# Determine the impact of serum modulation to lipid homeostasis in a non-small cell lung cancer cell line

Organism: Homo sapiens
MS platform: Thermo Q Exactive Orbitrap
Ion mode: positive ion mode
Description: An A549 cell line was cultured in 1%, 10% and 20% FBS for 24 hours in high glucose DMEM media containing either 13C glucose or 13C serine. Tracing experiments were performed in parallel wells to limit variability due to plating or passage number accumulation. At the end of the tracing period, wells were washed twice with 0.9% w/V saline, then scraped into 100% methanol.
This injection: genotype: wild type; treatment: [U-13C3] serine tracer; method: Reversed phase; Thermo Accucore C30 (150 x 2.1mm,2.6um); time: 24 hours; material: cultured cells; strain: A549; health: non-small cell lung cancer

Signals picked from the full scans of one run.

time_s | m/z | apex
1407 | 700.626 | 9.2e5
1407 | 943.714 | 8.0e5
1408 | 808.738 | 9.9e5
1409 | 954.789 | 6.7e5
1409 | 813.770 | 2.6e7
1409 | 896.770 | 1.3e7
1409 | 818.725 | 3.2e6
1409 | 872.770 | 1.4e6
1409 | 841.800 | 1.2e6
1409 | 540.503 | 9.0e5
1410 | 901.724 | 1.1e6
1410 | 812.764 | 8.0e5
1411 | 782.722 | 7.7e5
1423 | 924.801 | 5.9e6
1424 | 872.769 | 8.7e5
1425 | 874.785 | 1.6e7
1425 | 898.785 | 3.5e6
1426 | 879.740 | 1.8e6
1427 | 853.724 | 4.6e6
1427 | 876.793 | 3.3e6
1427 | 848.769 | 3.9e7
1428 | 869.698 | 9.1e5
1429 | 936.800 | 6.6e5
1429 | 822.754 | 3.5e7
1429 | 827.709 | 4.0e6
1429 | 976.831 | 2.7e6
1429 | 549.487 | 1.0e6
1430 | 843.683 | 7.3e5
1432 | 796.738 | 1.4e7
1432 | 950.816 | 7.5e6
1433 | 801.693 | 1.4e6
1433 | 900.801 | 3.4e6
1434 | 924.801 | 4.9e6
1444 | 898.787 | 1.6e6
1444 | 893.833 | 1.2e7
1445 | 976.832 | 1.5e6
1447 | 888.801 | 1.6e6
1448 | 862.785 | 4.2e6
1448 | 862.730 | 6.6e5
1449 | 841.801 | 2.6e7
1449 | 846.756 | 3.1e6
1449 | 840.795 | 7.4e5
1450 | 950.817 | 8.4e6
1450 | 919.848 | 8.1e6
1451 | 955.771 | 7.6e5
1451 | 836.770 | 3.1e6
1453 | 924.802 | 7.3e6
1454 | 810.754 | 1.6e6
1455 | 867.817 | 2.0e7
1456 | 872.772 | 2.3e6
1466 | 930.844 | 7.4e5
1466 | 907.771 | 2.6e6
1468 | 902.816 | 2.7e7
1468 | 952.832 | 2.8e6
1469 | 900.800 | 1.2e6
1469 | 881.755 | 7.6e6
1469 | 926.816 | 2.7e6
1470 | 876.801 | 8.5e7
1470 | 897.729 | 1.7e6
1470 | 603.534 | 1.2e6
1470 | 1004.863 | 7.3e5
1472 | 577.518 | 2.9e6
1472 | 908.805 | 2.5e6
1473 | 850.785 | 8.5e7
1473 | 871.714 | 1.4e6
1474 | 855.740 | 7.1e6
1474 | 928.831 | 2.3e6
1475 | 551.503 | 1.8e6
1476 | 978.847 | 2.3e6
1477 | 824.770 | 3.3e7
1477 | 829.725 | 3.2e6
1477 | 882.789 | 3.5e6
1477 | 845.700 | 6.7e5
1488 | 916.833 | 7.8e5
1488 | 838.786 | 7.6e5
1491 | 947.880 | 2.6e6
1492 | 890.818 | 2.9e6
1495 | 884.806 | 7.8e5
1495 | 980.863 | 6.5e5
1496 | 369.351 | 3.2e6
1496 | 719.573 | 2.3e6
1497 | 714.619 | 1.5e7
1497 | 864.802 | 3.1e6
1497 | 954.848 | 1.1e6
1497 | 622.306 | 7.6e5
1501 | 838.786 | 1.1e6
1504 | 808.776 | 9.5e5
1510 | 930.849 | 7.0e6
1516 | 904.832 | 3.1e7
1516 | 909.787 | 3.0e6
1516 | 925.761 | 7.7e5
1519 | 899.745 | 1.0e6
1520 | 878.817 | 4.9e7
1520 | 883.772 | 5.2e6
1520 | 690.617 | 3.7e6
1520 | 369.351 | 1.4e6
1520 | 605.550 | 6.7e5
1524 | 852.801 | 2.5e7
1524 | 857.757 | 2.7e6
1524 | 579.534 | 7.0e5
1525 | 716.633 | 1.1e6
1526 | 910.822 | 1.5e6
1534 | 742.650 | 1.7e6
1540 | 918.848 | 7.3e5
1543 | 862.823 | 2.1e6
1544 | 892.833 | 1.3e6
1547 | 647.646 | 2.4e6
1548 | 836.807 | 4.2e6
1550 | 640.602 | 2.2e6
1554 | 369.351 | 1.9e6
1555 | 810.791 | 2.3e6
1556 | 666.618 | 3.3e6
1557 | 958.880 | 1.7e6
1558 | 699.678 | 5.5e6
1558 | 376.395 | 1.6e6
1558 | 704.632 | 6.8e5
1562 | 932.865 | 5.7e6
1564 | 725.694 | 3.2e6
1568 | 906.849 | 1.1e7
1568 | 911.803 | 1.2e6
1574 | 880.833 | 9.0e6
1575 | 885.788 | 8.6e5
1586 | 770.681 | 1.6e6
1601 | 864.838 | 1.6e6
1606 | 675.677 | 2.8e6
1606 | 986.910 | 1.8e6
1606 | 376.395 | 1.4e6
1607 | 838.822 | 1.9e6
1607 | 1326.276 | 7.7e5
1609 | 668.634 | 9.8e6
1609 | 369.351 | 4.8e6
1609 | 1319.233 | 1.7e6
1609 | 673.588 | 1.2e6
1610 | 960.895 | 3.9e6
1621 | 934.880 | 2.6e6
1623 | 642.618 | 2.1e6
1624 | 1267.202 | 6.6e5
1627 | 908.865 | 2.3e6
1655 | 1014.942 | 1.4e6
1659 | 988.927 | 3.9e6
1669 | 696.665 | 6.7e5
1675 | 963.914 | 1.9e6
1677 | 962.911 | 3.0e6
1683 | 936.896 | 1.8e6
1723 | 1016.958 | 1.3e6
1727 | 990.943 | 3.6e6
1736 | 964.927 | 2.4e6
1757 | 641.320 | 1.4e6
1758 | 554.176 | 7.5e5
1758 | 616.463 | 6.5e5
1780 | 1018.973 | 9.5e5
1790 | 992.957 | 7.7e5
1805 | 338.341 | 2.6e6
1805 | 223.063 | 8.8e5
1808 | 524.270 | 1.0e6
1809 | 568.296 | 7.9e7
1809 | 320.170 | 1.3e7
1809 | 392.191 | 5.7e6
1809 | 640.317 | 5.2e6
1809 | 570.301 | 4.8e6
1809 | 514.286 | 2.6e6
1809 | 341.108 | 1.0e6
1809 | 558.421 | 7.0e5
1809 | 379.237 | 6.4e5
1811 | 297.082 | 6.5e5
1833 | 371.101 | 1.1e6
1876 | 569.299 | 2.2e7
2006 | 586.270 | 8.1e5
2053 | 240.109 | 7.4e5
2060 | 283.070 | 2.3e6
2065 | 239.106 | 8.8e6
2066 | 261.088 | 2.3e6
2072 | 325.125 | 4.1e6
2072 | 255.100 | 1.3e6
2075 | 365.105 | 8.4e5
2077 | 397.146 | 1.5e6
2086 | 573.251 | 6.3e6
2086 | 589.225 | 1.9e6
2090 | 226.951 | 7.1e5
2091 | 341.099 | 6.6e5
